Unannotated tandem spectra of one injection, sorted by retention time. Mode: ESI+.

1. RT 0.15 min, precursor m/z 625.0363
477.9890, 45
540.0056, 107
558.0175, 42
622.0288, 999
623.0318, 177

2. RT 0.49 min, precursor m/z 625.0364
477.9898, 44
540.0059, 116
622.0291, 999
623.0320, 179

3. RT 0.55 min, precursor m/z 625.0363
477.9883, 44
540.0065, 110
558.0167, 43
622.0289, 999
623.0315, 183

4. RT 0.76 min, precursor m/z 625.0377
477.9885, 44
540.0053, 120
622.0292, 999
623.0322, 176

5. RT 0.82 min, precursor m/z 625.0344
477.9893, 41
540.0058, 106
622.0291, 999
623.0321, 171

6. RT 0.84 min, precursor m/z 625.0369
477.9891, 45
540.0056, 118
622.0291, 999
623.0319, 178

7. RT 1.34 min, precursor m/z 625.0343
477.9888, 45
540.0061, 113
622.0291, 999
623.0322, 181

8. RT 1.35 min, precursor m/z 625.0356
477.9896, 45
540.0056, 113
622.0291, 999
623.0317, 177

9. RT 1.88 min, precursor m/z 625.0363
477.9884, 44
540.0060, 107
558.0150, 40
622.0291, 999
623.0319, 165

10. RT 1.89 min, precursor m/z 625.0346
477.9891, 47
540.0059, 118
558.0162, 47
622.0289, 999
623.0315, 178

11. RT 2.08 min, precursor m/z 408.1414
144.0367, 123
166.0433, 157
175.0500, 146
195.0860, 130
204.0616, 223
217.0693, 494
232.0715, 782
241.0769, 999
287.0659, 141
320.1069, 341

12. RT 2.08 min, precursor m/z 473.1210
84.9602, 500
102.9719, 57
195.0877, 169
269.0563, 49
279.0385, 217
280.0457, 54
297.0496, 839
298.0542, 125
315.0594, 999
316.0644, 120

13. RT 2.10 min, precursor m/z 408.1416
144.0378, 175
166.0436, 273
175.0488, 177
195.0871, 170
204.0616, 260
217.0693, 480
232.0716, 913
241.0761, 999
287.0661, 169
320.1062, 365

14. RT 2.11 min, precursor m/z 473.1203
84.9599, 482
102.9692, 66
120.9814, 41
195.0862, 53
279.0372, 204
297.0500, 738
298.0529, 125
315.0605, 999
316.0638, 104

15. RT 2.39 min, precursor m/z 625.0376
477.9891, 42
540.0060, 110
622.0288, 999
623.0318, 173

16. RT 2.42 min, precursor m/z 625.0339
477.9885, 46
540.0059, 116
558.0165, 43
622.0292, 999
623.0319, 176

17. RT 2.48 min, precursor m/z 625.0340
477.9887, 47
540.0050, 106
622.0289, 999
623.0319, 177

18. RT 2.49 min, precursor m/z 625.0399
477.9877, 46
540.0058, 120
558.0162, 46
622.0290, 999
623.0314, 183

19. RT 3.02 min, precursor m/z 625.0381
477.9894, 44
540.0057, 114
558.0167, 40
622.0289, 999
623.0319, 176

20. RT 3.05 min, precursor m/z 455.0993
123.0418, 85
139.0387, 999
140.0437, 60
227.0254, 64
243.0188, 66
243.0416, 55
245.0319, 83
329.0322, 111
347.0419, 239
365.0490, 154

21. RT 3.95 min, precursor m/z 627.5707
479.9959, 87
542.0029, 121
560.0150, 85
623.0214, 47
624.0354, 999
625.0358, 252

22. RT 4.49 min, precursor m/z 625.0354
477.9884, 46
540.0060, 111
622.0292, 999
623.0316, 189

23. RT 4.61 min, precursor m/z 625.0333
477.9881, 43
540.0060, 112
622.0287, 999
623.0314, 176

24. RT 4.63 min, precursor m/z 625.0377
477.9901, 43
540.0059, 110
622.0292, 999
623.0316, 178

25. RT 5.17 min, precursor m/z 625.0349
477.9892, 48
540.0059, 114
622.0291, 999
623.0320, 180

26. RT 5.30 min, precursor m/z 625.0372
477.9889, 44
540.0060, 115
622.0288, 999
623.0318, 180

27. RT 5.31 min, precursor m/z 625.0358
477.9890, 48
540.0056, 126
558.0173, 46
622.0289, 999
623.0320, 177

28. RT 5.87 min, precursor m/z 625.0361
477.9891, 43
540.0055, 112
558.0161, 41
622.0288, 999
623.0325, 174

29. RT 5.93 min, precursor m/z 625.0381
477.9893, 44
540.0053, 118
558.0168, 42
622.0289, 999
623.0314, 176

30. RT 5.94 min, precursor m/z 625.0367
477.9889, 51
540.0056, 120
558.0162, 48
622.0286, 999
623.0320, 171

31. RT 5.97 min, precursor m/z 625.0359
477.9884, 42
540.0057, 113
622.0288, 999
623.0313, 175

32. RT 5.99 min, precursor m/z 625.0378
477.9889, 43
540.0054, 111
622.0290, 999
623.0316, 175

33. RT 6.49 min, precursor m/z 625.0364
540.0053, 122
558.0159, 42
622.0288, 999
623.0319, 182

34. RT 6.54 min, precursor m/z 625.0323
477.9890, 41
540.0054, 112
622.0287, 999
623.0313, 177

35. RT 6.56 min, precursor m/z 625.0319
477.9888, 46
540.0054, 108
558.0155, 44
622.0284, 999
623.0310, 179

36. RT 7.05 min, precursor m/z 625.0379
477.9886, 46
540.0052, 111
558.0174, 40
622.0288, 999
623.0320, 171

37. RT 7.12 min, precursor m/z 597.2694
537.2483, 187
538.2579, 78
567.2504, 46
597.2717, 999

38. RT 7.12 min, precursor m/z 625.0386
477.9892, 46
540.0059, 110
622.0291, 999
623.0319, 182

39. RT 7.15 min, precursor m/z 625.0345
477.9887, 48
540.0052, 117
558.0162, 43
622.0287, 999
623.0320, 175

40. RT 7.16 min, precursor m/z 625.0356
477.9893, 47
540.0057, 124
558.0160, 42
622.0291, 999
623.0317, 173

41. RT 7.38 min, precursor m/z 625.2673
393.9700, 40
475.9936, 42
477.9893, 59
540.0057, 143
558.0161, 60
622.0291, 999
623.0319, 255

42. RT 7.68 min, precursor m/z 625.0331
477.9885, 49
540.0054, 118
558.0160, 45
622.0292, 999
623.0323, 177

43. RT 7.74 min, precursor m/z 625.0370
477.9894, 48
540.0058, 111
622.0291, 999
623.0314, 181

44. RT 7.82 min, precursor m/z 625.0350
477.9891, 43
540.0051, 108
622.0286, 999
623.0315, 173

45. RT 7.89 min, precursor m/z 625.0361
477.9892, 40
540.0058, 103
622.0294, 999
623.0325, 169

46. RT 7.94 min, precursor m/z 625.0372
477.9890, 47
540.0069, 119
558.0157, 41
622.0291, 999
623.0323, 176

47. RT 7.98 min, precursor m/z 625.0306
540.0066, 114
622.0293, 999
623.0320, 168

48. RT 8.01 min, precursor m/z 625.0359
477.9889, 51
540.0061, 130
558.0151, 47
622.0289, 999
623.0314, 175

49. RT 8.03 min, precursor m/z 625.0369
477.9887, 42
540.0062, 123
558.0171, 44
622.0290, 999
623.0317, 177

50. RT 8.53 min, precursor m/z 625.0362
477.9891, 52
540.0060, 122
558.0159, 45
622.0289, 999
623.0320, 181

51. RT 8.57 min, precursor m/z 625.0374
477.9892, 49
540.0062, 130
558.0162, 47
622.0289, 999
623.0319, 179

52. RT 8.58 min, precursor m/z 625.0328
477.9897, 50
540.0054, 120
622.0291, 999
623.0320, 176

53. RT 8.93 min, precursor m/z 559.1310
225.0429, 33
286.0073, 33
287.0053, 35
301.0598, 31
355.0663, 29
357.0657, 38
559.1301, 999

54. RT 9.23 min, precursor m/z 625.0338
477.9883, 40
540.0055, 112
622.0286, 999
623.0319, 171

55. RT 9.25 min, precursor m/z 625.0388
477.9894, 41
540.0064, 110
558.0153, 41
622.0291, 999
623.0321, 177

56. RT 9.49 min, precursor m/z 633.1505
223.0616, 65
285.0119, 23
286.0053, 21
287.0002, 26
299.0631, 23
301.0597, 28
356.0712, 38
357.0644, 65
358.0703, 27
633.1511, 999

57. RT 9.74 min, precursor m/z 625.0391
477.9884, 44
540.0062, 113
558.0159, 43
622.0290, 999
623.0317, 177

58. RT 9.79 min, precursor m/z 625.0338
477.9896, 46
540.0061, 127
558.0154, 41
622.0288, 999
623.0311, 178

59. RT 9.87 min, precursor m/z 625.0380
477.9885, 43
540.0058, 113
558.0167, 41
622.0290, 999
623.0324, 175

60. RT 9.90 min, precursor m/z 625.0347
477.9887, 48
540.0046, 117
558.0170, 42
622.0284, 999
623.0317, 179

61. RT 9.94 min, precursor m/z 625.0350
477.9891, 43
540.0057, 113
558.0152, 41
622.0285, 999
623.0316, 175

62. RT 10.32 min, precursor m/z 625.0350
477.9880, 47
540.0052, 116
558.0168, 45
622.0289, 999
623.0318, 175

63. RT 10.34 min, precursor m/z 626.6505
477.9883, 46
478.9933, 40
541.0084, 154
542.0121, 45
559.0248, 50
622.0275, 47
623.0326, 999
624.0341, 694
625.0362, 69

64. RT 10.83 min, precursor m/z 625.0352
477.9890, 42
540.0056, 124
558.0162, 43
622.0287, 999
623.0314, 179

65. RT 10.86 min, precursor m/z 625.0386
477.9890, 43
540.0052, 113
622.0286, 999
623.0314, 172

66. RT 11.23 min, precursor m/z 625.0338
477.9884, 43
540.0062, 112
558.0163, 44
622.0287, 999
623.0314, 173

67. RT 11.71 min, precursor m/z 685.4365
295.8968, 9
685.4368, 999

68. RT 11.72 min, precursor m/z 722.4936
495.2654, 191
496.2669, 82
551.3298, 208
552.3336, 113
607.3907, 221
608.3976, 94
663.4565, 183
664.4581, 77
685.4359, 999
686.4385, 279

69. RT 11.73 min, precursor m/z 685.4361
685.4362, 999

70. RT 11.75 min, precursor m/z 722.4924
495.2648, 209
496.2655, 58
551.3284, 249
552.3324, 78
607.3906, 228
608.3925, 102
663.4554, 171
664.4581, 103
685.4370, 999
686.4385, 263

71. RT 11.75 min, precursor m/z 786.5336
123.0919, 64
124.0867, 999
125.0816, 516
495.2693, 181
551.3292, 114
552.3344, 77
607.3923, 133
608.3964, 94
663.4542, 119
664.4536, 65

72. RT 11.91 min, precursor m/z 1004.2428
299.0544, 51
356.0678, 56
1004.2463, 999

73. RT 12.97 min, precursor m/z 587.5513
215.9986, 40
587.5490, 999

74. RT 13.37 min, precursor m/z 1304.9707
282.8873, 57
622.0303, 40
701.9616, 999
702.9650, 148
703.9603, 488
704.9602, 85
705.9773, 44
711.9551, 102
713.9606, 53
1304.9679, 152

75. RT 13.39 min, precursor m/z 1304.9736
622.0254, 105
701.9621, 999
702.9630, 147
703.9598, 650
704.9639, 71
711.9583, 128
1304.9784, 143

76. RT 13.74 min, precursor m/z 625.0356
477.9887, 42
540.0059, 114
622.0287, 999
623.0320, 178

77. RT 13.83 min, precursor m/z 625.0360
477.9883, 45
540.0057, 110
558.0153, 40
622.0289, 999
623.0317, 178

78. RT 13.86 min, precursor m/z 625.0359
477.9886, 47
540.0056, 119
558.0161, 46
622.0287, 999
623.0317, 177

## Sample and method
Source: Camellia sinensis
Instrument: maXis
Study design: Untargeted LC-MS/MS metabolomics of commercial tea products (green, black, white, oolong, pu'er, matcha), comparing tea brewed in hot water for different times with ethanol-extracted dry tea leaves. Designed as a food metabolomics class project.
Sample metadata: method: C18 RP-UHPLC, maXis Impact HD, ESI positive; material: brewed tea beverage; strain: Pu'er tea; time: 240 minutes brewing; extract: ethanol-water (9:1); brand: Numi
Title: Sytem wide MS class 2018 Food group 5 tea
